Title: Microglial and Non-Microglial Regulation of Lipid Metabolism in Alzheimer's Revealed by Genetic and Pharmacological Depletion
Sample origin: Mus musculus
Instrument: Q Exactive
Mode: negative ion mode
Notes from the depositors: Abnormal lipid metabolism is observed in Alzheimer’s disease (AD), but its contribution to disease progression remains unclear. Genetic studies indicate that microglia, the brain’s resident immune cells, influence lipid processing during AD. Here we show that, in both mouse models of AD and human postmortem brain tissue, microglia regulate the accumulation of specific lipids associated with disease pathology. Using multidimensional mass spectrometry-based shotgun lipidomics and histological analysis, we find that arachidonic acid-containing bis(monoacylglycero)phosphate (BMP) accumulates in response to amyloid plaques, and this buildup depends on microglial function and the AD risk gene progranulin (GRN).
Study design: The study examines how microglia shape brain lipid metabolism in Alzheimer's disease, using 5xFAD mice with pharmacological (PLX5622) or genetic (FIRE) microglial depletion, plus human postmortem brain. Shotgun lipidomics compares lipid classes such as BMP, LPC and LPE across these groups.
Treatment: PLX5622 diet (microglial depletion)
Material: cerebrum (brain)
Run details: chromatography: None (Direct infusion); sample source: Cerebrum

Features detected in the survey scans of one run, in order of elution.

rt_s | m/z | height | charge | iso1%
144 | 802.558 | 3.9e4 | - | -
144 | 977.883 | 3.7e4 | - | -
144 | 785.551 | 3.6e4 | - | -
144 | 907.635 | 3.6e4 | - | -
144 | 843.933 | 3.6e4 | - | -
144 | 693.944 | 3.6e4 | - | -
144 | 744.553 | 3.4e4 | - | -
144 | 703.193 | 3.4e4 | - | -
144 | 913.528 | 3.3e4 | - | -
144 | 796.509 | 3.0e4 | - | -
144 | 685.462 | 3.0e4 | - | -
144 | 854.495 | 2.9e4 | - | -
144 | 855.499 | 2.9e4 | - | -
144 | 836.577 | 2.8e4 | - | -
144 | 887.608 | 2.8e4 | - | -
144 | 763.943 | 2.8e4 | - | -
144 | 789.476 | 2.8e4 | - | -
144 | 777.440 | 2.7e4 | - | -
144 | 770.504 | 2.7e4 | - | -
144 | 583.471 | 2.7e4 | - | -
144 | 573.329 | 2.6e4 | - | -
144 | 623.466 | 2.4e4 | - | -
144 | 773.491 | 4.2e4 | 2 | 84
144 | 651.443 | 3.5e4 | - | -
147 | 738.501 | 6.7e4 | - | -
147 | 750.498 | 6.3e4 | 2 | 67
147 | 737.491 | 6.0e4 | - | -
147 | 551.954 | 5.9e4 | - | -
147 | 811.895 | 5.9e4 | - | -
147 | 988.841 | 5.6e4 | - | -
147 | 975.420 | 5.4e4 | - | -
147 | 812.539 | 5.2e4 | - | -
147 | 563.956 | 5.1e4 | - | -
147 | 760.985 | 4.8e4 | - | -
147 | 733.934 | 4.6e4 | - | -
147 | 723.978 | 4.4e4 | - | -
147 | 925.427 | 4.2e4 | - | -
147 | 633.332 | 4.2e4 | - | -
147 | 727.507 | 4.2e4 | - | -
147 | 843.933 | 3.8e4 | - | -
